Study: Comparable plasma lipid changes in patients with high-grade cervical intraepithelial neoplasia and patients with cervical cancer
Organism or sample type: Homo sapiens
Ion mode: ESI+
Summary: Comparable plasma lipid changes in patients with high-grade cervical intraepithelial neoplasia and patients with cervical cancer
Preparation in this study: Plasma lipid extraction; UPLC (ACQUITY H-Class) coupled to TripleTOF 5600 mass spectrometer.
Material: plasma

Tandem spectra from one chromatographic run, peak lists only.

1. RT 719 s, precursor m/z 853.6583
strong (>30%): 795.572 795.588 795.600 795.612 795.627 795.635 853.650 853.663
medium (5-30%): 794.604 795.580

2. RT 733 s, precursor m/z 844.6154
strong (>30%): 844.617 844.625
medium (5-30%): 157.088 786.579

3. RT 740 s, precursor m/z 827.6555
strong (>30%): 827.650
medium (5-30%): 86.936 184.077 726.380 753.547

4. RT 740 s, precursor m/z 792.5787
strong (>30%): 792.581
medium (5-30%): 730.953
weak (<5%): 59.060 748.398 751.745 762.725

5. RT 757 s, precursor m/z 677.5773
strong (>30%): 677.573 677.581
medium (5-30%): 59.059 59.069 592.838 615.925 617.897 619.159 655.621 675.343

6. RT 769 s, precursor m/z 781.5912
strong (>30%): 781.585 781.593 781.601
medium (5-30%): 292.954 640.575 779.170

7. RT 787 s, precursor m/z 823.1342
strong (>30%): 811.588 811.636 811.656 812.663 823.132 823.144

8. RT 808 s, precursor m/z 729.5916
strong (>30%): 729.589 729.597
medium (5-30%): 88.111 97.080 616.492 623.613 623.949 625.958 640.972 642.192 650.360 667.807 667.934

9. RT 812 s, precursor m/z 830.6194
strong (>30%): 830.627
medium (5-30%): 385.267 446.341 689.567

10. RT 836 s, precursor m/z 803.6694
strong (>30%): 803.667 803.675
medium (5-30%): 641.621

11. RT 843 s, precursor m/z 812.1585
strong (>30%): 788.675 809.648 812.151 812.159 812.167
medium (5-30%): 787.652 810.637 810.645

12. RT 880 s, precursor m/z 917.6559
strong (>30%): 917.643 917.656 917.665
medium (5-30%): 835.664

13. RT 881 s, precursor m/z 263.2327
strong (>30%): 104.992 113.060 132.136 180.977 263.237

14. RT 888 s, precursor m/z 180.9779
strong (>30%): 139.999 180.977 180.980
medium (5-30%): 98.977 122.970 122.977 139.992

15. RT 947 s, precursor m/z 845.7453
strong (>30%): 845.739 845.751
medium (5-30%): 824.771 827.699

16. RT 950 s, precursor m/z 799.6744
strong (>30%): 799.666 799.678 799.686
medium (5-30%): 59.066

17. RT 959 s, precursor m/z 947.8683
strong (>30%): 947.845 947.862 947.871 947.884 947.906
medium (5-30%): 947.706 947.740 947.788 947.819 947.836 947.914 947.927 947.936
weak (<5%): 947.666

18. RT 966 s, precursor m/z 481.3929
strong (>30%): 481.397
medium (5-30%): 423.238 464.395

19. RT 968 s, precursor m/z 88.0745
strong (>30%): 88.111 88.112 88.114 88.115
medium (5-30%): 88.116

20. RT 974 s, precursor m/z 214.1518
strong (>30%): 214.152
medium (5-30%): 85.045 127.082 127.089 155.001 172.137 197.126
weak (<5%): 197.168

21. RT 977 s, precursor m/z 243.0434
strong (>30%): 183.022 243.043
medium (5-30%): 124.973 141.992 141.998 165.990 165.997 183.014 184.990 187.149

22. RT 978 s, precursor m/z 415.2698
strong (>30%): 415.271
medium (5-30%): 59.070 295.178 357.147

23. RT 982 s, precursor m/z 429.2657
strong (>30%): 429.266 429.271
medium (5-30%): 59.060 59.068

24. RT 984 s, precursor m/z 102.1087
strong (>30%): 60.047 60.085 74.097 74.101
medium (5-30%): 58.070

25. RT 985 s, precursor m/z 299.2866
strong (>30%): 241.043 241.047 299.285
medium (5-30%): 181.025 198.076 240.933 240.995 241.036 255.018 267.257 281.253

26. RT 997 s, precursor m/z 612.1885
strong (>30%): 612.186 612.193
medium (5-30%): 136.981

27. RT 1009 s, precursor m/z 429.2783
strong (>30%): 429.276 429.285
medium (5-30%): 59.062 165.090 371.232

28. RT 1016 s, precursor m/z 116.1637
strong (>30%): 74.099
medium (5-30%): 72.082

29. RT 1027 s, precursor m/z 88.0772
strong (>30%): 88.111 88.112 88.114 88.115
medium (5-30%): 88.116

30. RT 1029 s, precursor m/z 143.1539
strong (>30%): 84.081 143.151 143.154 143.158
medium (5-30%): 55.058 84.077 101.105 101.110

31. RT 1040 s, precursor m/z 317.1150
strong (>30%): 317.115 317.120
medium (5-30%): 59.066 256.955 300.300

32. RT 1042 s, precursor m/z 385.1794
strong (>30%): 59.062 385.181

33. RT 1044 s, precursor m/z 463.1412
strong (>30%): 446.109 446.118 446.127 463.145
medium (5-30%): 430.099 446.104

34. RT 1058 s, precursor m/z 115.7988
strong (>30%): 74.099
weak (<5%): 72.082

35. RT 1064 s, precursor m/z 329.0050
strong (>30%): 174.990 252.995 329.004
medium (5-30%): 98.984 174.996 176.986 176.992 251.001 253.001

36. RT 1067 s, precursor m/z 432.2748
strong (>30%): 154.114 154.120 432.270 432.279
medium (5-30%): 268.996 301.140 415.250

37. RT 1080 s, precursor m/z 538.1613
strong (>30%): 538.156 538.163
medium (5-30%): 281.054 505.107 521.128

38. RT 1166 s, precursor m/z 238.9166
strong (>30%): 133.086 151.098 155.047 194.928 197.088
medium (5-30%): 211.111 221.124 221.140 222.148

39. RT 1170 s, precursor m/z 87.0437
strong (>30%): 70.029 87.045
medium (5-30%): 59.047 59.067 59.076 69.041 70.069
